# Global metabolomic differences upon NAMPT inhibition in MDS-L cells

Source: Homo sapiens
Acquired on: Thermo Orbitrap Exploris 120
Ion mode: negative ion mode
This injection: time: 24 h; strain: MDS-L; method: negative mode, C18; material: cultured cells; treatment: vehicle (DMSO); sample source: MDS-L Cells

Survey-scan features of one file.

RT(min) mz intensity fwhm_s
2.65 210.044 3.1e4 5
2.65 145.087 2.9e4 4
2.65 353.306 5.4e4 1
2.65 536.406 5.1e4 12
2.65 96.009 3.7e4 6
2.65 187.134 3.4e4 6
2.65 181.018 3.2e4 1
2.65 337.236 3.1e4 2
2.65 445.247 3.1e4 1
2.65 87.045 3.0e4 1
2.66 571.513 6.6e4 3
2.66 481.302 4.1e4 3
2.66 119.035 3.2e4 4
2.66 113.061 4.2e4 12
2.66 442.266 4.1e4 3
2.66 245.139 3.5e4 4
2.66 341.270 3.0e4 2
2.66 654.461 3.0e4 5
2.66 211.060 2.9e4 4
2.66 404.328 2.8e4 4
2.67 69.009 5.3e4 3
2.67 249.985 5.2e4 4
2.67 317.161 4.0e4 12
2.67 417.211 3.9e4 2
2.67 819.595 3.3e4 2
2.67 122.024 3.2e4 5
2.67 613.383 3.1e4 3
2.67 131.071 3.0e4 2
2.67 595.371 2.8e4 2
2.67 82.029 2.7e4 3
2.68 180.034 1.3e5 8
2.68 816.576 3.7e4 3
2.68 888.568 3.0e4 3
2.68 194.049 1.2e5 7
2.68 315.181 3.6e4 2
2.68 158.910 2.7e4 4
2.69 134.047 4.0e4 4
2.69 247.082 3.1e4 2
2.69 287.150 2.8e4 3
2.69 237.099 4.0e4 6
2.69 136.991 3.7e4 4
2.69 145.027 3.1e4 2
2.69 243.160 3.0e4 2
2.69 102.020 2.9e4 2
2.69 87.009 2.6e5 23
2.69 633.528 8.0e4 2
2.69 185.045 4.7e4 1
2.69 137.987 4.0e4 14
2.69 301.093 4.0e4 1
2.70 701.594 1.8e5 9
2.70 323.190 1.4e5 1
2.70 201.040 4.5e4 3
2.70 367.119 3.5e4 1
2.70 674.325 3.2e4 2
2.70 84.009 3.0e4 4
2.70 309.205 2.4e5 2
2.70 635.474 8.1e4 2
2.70 212.979 5.8e4 6
2.70 354.204 5.7e4 2
2.70 295.189 4.2e4 1
2.70 671.297 3.8e4 12
2.70 405.304 3.0e4 5
2.70 731.436 2.8e4 3
2.71 155.002 3.4e5 35
2.71 429.108 2.1e5 2
2.71 465.085 7.6e4 1
2.71 612.331 4.9e4 8
2.71 320.190 4.4e4 13
2.71 446.170 4.1e4 5
2.71 169.087 4.1e4 15
2.71 680.478 3.8e4 6
2.71 275.114 3.8e4 11
2.71 183.066 3.6e4 9
2.71 513.365 3.5e4 3
2.71 213.113 3.5e4 8
2.71 616.356 3.2e4 3
2.71 116.893 3.1e4 3
2.71 571.326 3.0e4 4
2.71 486.273 3.0e4 2
2.71 455.268 2.8e4 4
2.71 147.959 2.2e5 84
2.71 299.259 8.6e4 2
2.71 168.034 5.3e4 14
2.71 121.944 4.7e4 13
2.71 157.872 4.4e4 2
2.71 285.098 4.2e4 4
2.71 361.278 4.2e4 5
2.71 246.106 3.8e4 2
2.71 122.025 3.8e4 4
2.71 442.266 3.0e4 4
2.72 527.199 3.7e4 5
2.72 329.249 3.8e5 2
2.72 83.025 1.6e5 1
2.72 158.082 3.7e4 4
2.72 117.020 3.3e4 3
2.72 289.093 3.0e4 3
2.73 229.072 8.2e4 5
2.73 269.212 3.7e4 12
2.73 417.211 3.0e4 3
2.73 535.349 2.9e4 3
2.73 537.384 2.2e5 41
2.73 516.391 1.9e5 7
2.73 377.299 1.2e5 16
2.73 485.271 1.1e5 4
2.73 341.270 8.2e4 1
2.73 408.269 6.5e4 5
2.73 303.109 5.9e4 9
2.73 538.377 5.4e4 5
2.73 257.176 4.9e4 25
2.73 137.024 4.7e4 20
2.73 595.372 4.3e4 2
2.73 261.098 4.3e4 12
2.73 185.045 3.9e4 3
2.73 145.039 3.2e4 8
2.73 724.519 3.1e4 2
2.73 84.009 3.0e4 4
2.73 470.286 2.9e4 2
2.73 301.166 2.8e4 3
2.73 583.513 3.2e5 3
2.73 335.220 1.2e5 2
2.73 204.973 6.5e4 15
2.73 152.002 5.7e4 14
2.73 369.259 5.4e4 9
2.73 349.205 5.1e4 1
2.73 661.490 4.5e4 2
2.73 724.487 4.4e4 1
2.73 155.071 4.4e4 5
2.73 392.284 3.8e4 7
2.73 466.310 3.8e4 3
2.73 173.118 3.6e4 4
2.73 143.108 3.4e4 5
2.73 95.025 3.3e4 6
2.73 257.067 3.3e4 6
2.73 116.952 2.8e4 7
2.74 727.610 5.5e4 1
2.74 136.991 4.5e4 13
2.74 129.976 2.9e4 2
2.74 257.847 2.8e4 2
2.74 173.082 8.9e4 5
2.74 301.217 5.6e4 3
2.74 114.020 5.1e4 4
2.74 231.051 5.0e4 4
2.74 285.098 3.6e4 4
2.74 227.074 3.4e4 6
2.74 301.093 2.8e4 2
2.75 127.001 3.9e5 12
2.75 330.292 2.8e4 2
2.75 162.866 3.4e4 4
2.75 654.462 3.1e4 4
2.75 225.113 2.9e4 3
2.76 377.301 1.1e5 2
2.76 271.082 4.8e4 11
2.76 145.027 4.6e4 5
2.76 113.024 4.3e4 7
2.76 479.356 2.9e4 4
2.76 275.150 2.8e4 3
2.76 199.170 3.6e4 4
2.76 460.354 3.4e4 2
2.77 126.936 7.9e4 3
2.77 136.893 3.3e4 9
2.77 360.193 6.6e4 1
2.77 79.030 3.3e4 11
2.77 515.282 3.2e4 1
2.78 103.957 5.3e4 7
2.78 865.571 3.2e4 3
2.78 369.268 3.2e4 3
2.78 325.079 5.2e4 9
2.78 78.959 2.8e4 2
2.78 614.563 4.5e4 12
2.78 539.326 4.1e4 16
2.78 701.539 4.0e4 6
2.79 411.348 6.2e4 3
2.79 241.996 6.0e4 6
2.79 321.211 4.7e4 21
2.79 764.523 4.2e4 10
2.79 609.528 6.5e4 3
2.79 329.249 4.4e4 2
2.79 227.129 3.8e4 12
2.79 146.962 3.7e4 4
2.79 705.571 3.5e4 5
2.79 189.077 3.4e4 2
2.79 285.134 3.2e4 9
2.80 279.233 3.6e5 2
2.80 99.926 2.6e5 14
2.80 239.060 1.3e5 2
2.80 313.079 6.4e4 3
2.80 223.028 5.5e4 3
2.80 378.294 5.1e4 7
2.80 221.801 4.9e4 8
2.80 95.952 4.7e4 5
2.80 321.243 2.7e4 2
2.80 261.985 1.0e5 12
2.80 355.264 9.9e4 2
2.80 315.109 3.6e4 3
2.80 158.911 3.2e4 6
2.80 169.087 2.7e4 1
2.81 171.030 4.1e4 5
2.81 715.610 4.1e4 2
2.81 433.335 4.0e4 4
2.81 185.045 4.0e4 2
2.81 299.114 3.9e4 13
2.81 173.118 3.8e4 3
2.81 129.976 2.9e4 5
2.81 513.355 4.6e4 4
2.81 275.114 3.3e4 6
2.82 163.040 7.6e4 8
2.82 720.497 5.4e4 8
2.82 408.268 4.8e4 5
2.82 612.331 4.4e4 3
2.82 397.254 4.4e4 11
2.82 816.576 4.3e4 2
2.82 233.103 4.2e4 2
2.82 155.035 4.1e4 5
2.82 166.023 4.1e4 5
2.82 117.019 3.8e4 5
2.82 138.020 3.6e4 3
2.82 116.947 3.5e4 2
2.82 561.438 3.5e4 6
2.82 724.519 3.3e4 5
2.82 501.398 3.3e4 4
2.82 445.336 3.3e4 3
2.82 330.292 3.2e4 5
2.82 215.129 3.1e4 8
2.82 283.082 2.8e4 4
2.82 711.479 2.7e4 2
2.82 116.893 5.6e4 1
2.82 135.043 5.1e4 24
2.82 680.478 4.8e4 3
2.82 122.976 4.7e4 2
2.82 760.513 4.4e4 31
2.82 819.595 4.4e4 6
2.82 257.140 4.2e4 11
2.82 329.161 4.1e4 5
2.82 116.963 3.4e4 11
2.82 257.067 3.3e4 7
2.82 181.018 3.2e4 12
2.82 162.866 5.0e4 3
2.82 369.268 3.5e4 3
2.82 405.304 2.9e4 4
2.83 372.294 3.3e5 23
2.83 115.004 5.6e4 4
2.83 79.030 5.4e4 2
2.83 242.176 4.6e4 19
2.83 207.012 4.5e4 14
2.83 538.377 4.4e4 10
2.83 73.030 3.6e4 4
2.83 116.909 3.3e4 2
2.83 116.948 3.0e4 3
2.83 213.113 2.9e4 2
2.83 333.156 2.9e4 2
2.83 157.872 4.7e4 10
2.83 74.025 3.6e4 2
2.84 94.925 5.7e4 11
2.84 395.293 4.0e4 8
2.84 229.144 3.3e4 4
2.84 132.923 3.1e4 2
2.84 145.039 3.1e4 3
2.84 299.259 1.2e5 3
2.84 429.214 6.5e4 9
2.84 513.365 4.6e4 2
2.84 87.020 3.5e4 2
2.85 365.247 1.3e5 2
2.85 199.098 6.2e4 15
2.85 141.924 5.0e4 23
2.85 285.098 4.6e4 11
2.85 211.061 3.1e4 4
2.85 197.082 3.0e4 3
2.85 367.243 6.2e4 1
2.85 616.357 4.1e4 6
2.85 103.957 3.6e4 2
2.85 654.462 2.9e4 2
2.86 315.109 3.5e4 6
2.86 112.999 3.1e4 4
2.86 116.893 3.1e4 4
2.86 247.082 3.0e4 5
2.86 337.205 1.3e5 9
2.86 331.140 6.5e4 5
2.86 459.351 6.0e4 21
2.86 84.009 4.8e4 6
2.86 180.957 4.3e4 5
2.86 515.282 3.9e4 5
2.86 361.278 3.8e4 5
2.86 366.250 3.3e4 2
2.86 547.422 2.9e4 5
2.87 571.513 3.9e5 2
2.87 339.327 1.1e5 5
2.87 323.220 1.1e5 2
2.87 203.056 7.1e4 3
2.87 171.832 6.0e4 4
2.87 315.145 4.8e4 5
2.87 793.580 4.5e4 10
2.87 403.289 4.3e4 2
2.87 307.195 4.2e4 5
2.87 210.044 4.2e4 3
2.87 467.232 3.7e4 4
2.87 527.253 3.5e4 6
2.87 320.190 3.5e4 14
2.87 473.283 3.1e4 4
2.87 305.249 1.1e5 2
2.87 466.310 4.9e4 6
2.87 671.297 4.6e4 3
2.87 173.118 3.9e4 2
2.87 481.302 3.6e4 6
2.87 433.334 3.0e4 3
2.87 837.543 3.0e4 3
2.87 96.020 2.9e4 3
2.87 524.277 7.0e4 2
2.87 117.019 4.6e4 12
2.87 585.360 3.9e4 2
2.87 399.975 3.5e4 8
2.87 451.325 3.2e4 8
2.87 134.047 3.1e4 2
2.88 199.170 4.6e4 3
2.88 221.067 4.0e4 5
2.88 136.893 3.9e4 2
2.88 911.565 2.9e4 2
2.88 163.040 6.4e4 10
2.88 311.982 5.8e4 11
2.88 169.087 4.9e4 7
2.88 289.129 4.3e4 9
2.88 655.456 4.2e4 3
2.88 243.160 4.0e4 10
2.88 724.519 3.9e4 6
2.88 121.039 3.6e4 2
2.88 345.155 3.5e4 5
2.88 327.254 2.7e4 2
2.89 500.278 1.3e5 7
2.89 354.204 5.2e4 13
2.89 128.933 5.0e4 7
2.89 261.098 4.2e4 6
2.89 301.093 3.1e4 2
2.89 113.061 3.1e4 8
2.89 865.571 4.0e4 5
2.89 329.124 4.0e4 3
2.89 145.027 4.0e4 5
2.89 249.153 3.6e4 5
2.90 116.912 4.2e4 4
2.90 275.114 3.4e4 2
2.90 111.009 2.7e4 3
2.90 327.191 3.6e4 4
2.90 299.114 2.9e4 4
2.91 168.989 9.2e4 10
2.91 128.942 4.5e4 18
2.91 155.035 3.0e4 3
2.91 479.356 2.9e4 5
2.91 513.356 4.1e4 1
2.91 442.266 3.4e4 2
2.91 704.568 5.9e4 5
2.92 87.009 2.3e5 38
2.92 98.025 6.8e4 8
2.92 171.832 3.4e4 4
2.92 387.294 3.4e4 3
2.92 329.161 3.2e4 2
2.92 143.991 1.9e5 29
2.92 92.928 9.0e4 9
2.92 66.018 6.2e4 3
2.92 102.957 4.9e4 23
2.92 399.097 3.9e4 3
2.92 96.009 3.8e4 18
2.92 211.988 3.2e4 4
2.92 158.912 3.2e4 2
2.92 116.964 3.0e4 4
2.92 137.987 2.8e4 2
2.93 381.337 6.8e4 3
2.93 239.060 4.1e4 6
2.93 509.261 3.3e4 4
2.93 173.118 2.9e4 7
2.93 365.343 6.9e4 7
2.93 95.025 4.0e4 2
2.93 116.905 3.7e4 4
2.93 393.172 3.5e4 1
2.93 501.398 3.0e4 7
2.93 130.957 2.9e4 1
2.94 156.001 4.1e4 2
2.94 295.175 3.1e4 2
2.94 127.001 3.7e5 27
2.94 198.932 1.1e5 19
2.94 305.249 1.1e5 2
2.94 185.046 4.3e4 7
2.95 119.933 9.5e4 9
2.95 83.050 3.9e4 4
2.95 233.103 3.4e4 4
2.95 138.020 3.3e4 2
2.95 147.959 2.1e5 42
2.95 331.264 1.2e5 2
2.95 118.970 1.0e5 10
2.95 223.020 6.9e4 2
2.95 100.926 5.0e4 5
2.95 720.497 3.9e4 2
2.95 213.113 3.6e4 8
2.95 671.350 3.5e4 7
2.95 850.490 3.5e4 2
2.95 816.576 3.4e4 11
2.95 542.300 3.0e4 3
2.95 116.909 3.0e4 5
2.95 408.269 3.0e4 2
2.95 122.025 3.0e4 5
2.96 155.071 4.3e4 25
2.96 391.289 3.8e4 3
2.96 172.958 2.9e4 8
